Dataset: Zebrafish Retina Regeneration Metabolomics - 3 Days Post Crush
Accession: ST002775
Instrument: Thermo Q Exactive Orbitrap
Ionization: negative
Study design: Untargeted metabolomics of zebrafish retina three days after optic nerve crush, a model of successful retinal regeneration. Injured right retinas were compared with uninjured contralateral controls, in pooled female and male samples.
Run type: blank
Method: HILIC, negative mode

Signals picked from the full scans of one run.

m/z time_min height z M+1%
114.933 11.68 3.1e6 - -
233.924 11.72 9.0e5 - -
116.927 11.74 7.1e7 1 0
155.001 11.74 8.8e6 - -
117.928 11.74 7.1e6 - -
156.944 11.75 2.0e6 - -
117.928 11.77 8.5e6 - -
156.001 11.77 6.0e5 - -
134.894 11.77 5.6e5 - -
155.001 11.79 1.1e7 - -
232.925 11.79 5.9e6 - -
101.060 11.79 1.5e6 - -
292.946 11.79 1.3e6 - -
136.990 11.79 3.6e5 - -
116.927 11.82 7.4e7 1 0
117.928 11.82 7.5e6 - -
256.961 11.84 4.3e5 - -
143.107 11.86 1.8e6 - -
234.922 11.86 5.7e5 - -
158.935 11.86 3.0e5 - -
158.938 11.89 4.1e7 - -
116.927 11.93 7.2e7 - -
155.001 11.93 1.1e7 - -
314.928 11.93 5.3e5 - -
138.019 11.93 3.2e5 - -
116.927 11.94 7.2e7 - -
158.938 11.94 4.6e7 - -
117.928 11.94 8.2e6 - -
114.933 11.94 3.7e6 - -
78.918 11.94 2.7e5 - -
84.008 11.96 5.0e5 - -
82.029 11.96 3.0e5 - -
141.016 11.98 6.6e6 - -
136.990 11.98 3.8e5 - -
159.939 12.01 5.4e6 - -
143.107 12.01 1.8e6 - -
351.222 12.01 3.0e5 - -
117.928 12.03 7.9e6 - -
156.944 12.03 2.5e6 - -
99.925 12.03 7.8e5 - -
232.979 12.03 4.7e5 - -
101.023 12.03 2.9e5 - -
116.927 12.05 7.1e7 1 0
254.961 12.05 2.6e5 - -
101.060 12.07 1.5e6 - -
141.016 12.10 6.6e6 - -
138.019 12.10 2.9e5 - -
78.918 12.17 2.8e5 - -
116.927 12.19 6.6e7 1 0
158.938 12.19 4.8e7 - -
116.927 12.22 6.5e7 1 0
183.934 12.26 6.4e5 - -
116.927 12.28 6.4e7 - -
101.060 12.28 1.4e6 - -
159.939 12.29 5.6e6 - -
118.926 12.29 1.8e6 - -
134.894 12.29 4.4e5 - -
191.107 12.29 2.6e5 1 13
158.942 12.29 2.5e5 - -
132.923 12.33 4.0e5 - -
99.925 12.36 7.1e5 - -
116.927 12.42 6.5e7 - -
158.938 12.43 5.1e7 - -
155.001 12.43 9.1e6 - -
117.928 12.43 7.3e6 - -
159.939 12.43 6.0e6 - -
118.926 12.43 1.9e6 - -
143.107 12.43 1.7e6 - -
134.894 12.45 5.7e5 - -
129.055 12.45 5.5e5 - -
132.923 12.45 4.5e5 - -
101.023 12.47 3.0e5 - -
174.887 12.49 3.4e5 - -
116.927 12.50 6.4e7 - -
183.934 12.50 9.7e5 - -
99.925 12.50 7.7e5 - -
134.894 12.50 6.6e5 - -
101.060 12.52 1.4e6 - -
133.076 12.52 3.8e5 1 9
158.942 12.54 3.1e5 - -
143.107 12.56 1.7e6 - -
101.023 12.56 3.0e5 - -
156.944 12.57 2.6e6 - -
132.923 12.57 4.2e5 - -
132.923 12.64 4.3e5 - -
101.023 12.66 2.8e5 - -
158.938 12.68 5.0e7 - -
155.001 12.68 8.5e6 - -
117.928 12.68 6.7e6 - -
141.016 12.68 6.0e6 - -
159.939 12.68 5.8e6 - -
182.988 12.68 3.2e6 1 4
143.107 12.68 1.7e6 - -
82.029 12.68 3.0e5 - -
116.927 12.70 6.1e7 - -
99.925 12.70 7.5e5 - -
119.034 12.85 3.7e6 - -
143.107 12.85 1.7e6 - -
141.016 12.87 6.0e6 - -
159.939 12.87 5.7e6 - -
101.060 12.87 1.3e6 - -
101.023 12.87 3.0e5 - -
116.927 12.89 5.9e7 - -
130.956 12.89 3.6e5 - -
158.938 12.90 5.1e7 - -
133.013 12.90 6.8e6 - -
156.944 12.90 2.6e6 - -
183.934 12.90 9.6e5 - -
99.925 12.90 8.1e5 - -
117.928 12.92 6.5e6 - -
134.894 13.01 1.3e6 - -
116.927 13.03 5.7e7 1 0
158.938 13.03 5.0e7 - -
143.107 13.03 1.8e6 - -
155.001 13.04 8.0e6 - -
117.928 13.06 6.0e6 - -
130.956 13.06 5.2e5 - -
159.939 13.11 5.4e6 - -
101.060 13.11 1.4e6 - -
155.001 13.13 7.8e6 - -
117.928 13.13 6.4e6 - -
119.034 13.13 3.5e6 - -
99.925 13.13 7.5e5 - -
133.013 13.15 7.0e6 - -
101.023 13.15 3.0e5 - -
136.891 13.18 5.8e5 - -
130.956 13.22 6.4e5 - -
116.927 13.24 5.5e7 - -
155.001 13.24 7.4e6 - -
136.891 13.31 6.0e5 - -
133.013 13.38 6.8e6 - -
117.928 13.39 6.2e6 - -
143.107 13.43 1.7e6 - -
117.928 13.45 6.1e6 - -
101.060 13.50 1.4e6 - -
183.934 13.50 9.9e5 - -
101.060 13.57 1.3e6 - -
99.925 13.57 6.6e5 - -
130.956 13.60 7.0e5 - -
116.928 13.62 5.3e7 - -
156.944 13.62 2.5e6 - -
158.938 13.64 4.7e7 - -
78.918 13.67 3.2e5 - -
116.928 13.69 5.4e7 1 0
155.001 13.69 7.6e6 - -
133.013 13.69 7.1e6 - -
117.928 13.69 5.9e6 - -
159.939 13.69 5.3e6 - -
84.008 13.69 2.1e6 - -
99.925 13.69 7.1e5 - -
143.107 13.72 1.7e6 - -
155.001 13.79 7.3e6 - -
159.939 13.79 5.2e6 - -
141.016 13.79 5.1e6 - -
119.034 13.79 3.5e6 - -
117.928 13.81 6.0e6 - -
101.060 13.85 1.3e6 - -
116.927 13.86 5.1e7 - -
117.928 13.92 5.9e6 - -
159.939 13.92 5.3e6 - -
143.107 13.97 1.7e6 - -
101.060 13.97 1.4e6 - -
183.934 13.97 9.8e5 - -
117.928 14.06 5.9e6 - -
136.891 14.07 6.6e5 - -
99.925 14.09 6.9e5 - -
116.928 14.13 4.7e7 - -
143.107 14.14 1.8e6 - -
116.927 14.16 5.3e7 - -
155.001 14.16 7.3e6 - -
101.060 14.16 1.5e6 - -
136.891 14.16 7.3e5 - -
158.938 14.21 4.7e7 - -
117.928 14.21 6.1e6 - -
141.016 14.21 5.2e6 - -
134.046 14.27 3.1e5 - -
116.928 14.30 5.0e7 - -
130.956 14.32 6.7e5 - -
116.927 14.34 5.2e7 - -
99.925 14.37 7.0e5 - -
116.928 14.41 4.9e7 - -
116.927 14.44 5.1e7 - -
84.008 14.46 2.0e6 - -
116.927 14.51 5.0e7 - -
101.023 14.53 2.9e5 - -
117.928 14.54 6.2e6 - -
99.925 14.54 7.0e5 - -
130.956 14.56 6.8e5 - -
136.891 14.61 8.2e5 - -
132.923 14.61 6.6e5 - -
116.927 14.63 5.5e7 - -
158.938 14.63 5.1e7 - -
155.001 14.63 7.6e6 - -
159.939 14.63 5.8e6 - -
141.016 14.63 5.3e6 - -
101.060 14.63 1.4e6 - -
99.925 14.63 7.1e5 - -
132.923 14.68 6.0e5 - -
116.927 14.75 5.2e7 - -
155.001 14.75 7.3e6 - -
141.016 14.75 5.1e6 - -
129.055 14.75 5.2e5 - -
101.060 14.81 1.3e6 - -
117.928 14.82 6.0e6 - -
143.107 14.82 1.7e6 - -
116.928 14.84 5.1e7 - -
141.016 14.93 4.8e6 - -
116.927 14.96 5.3e7 - -
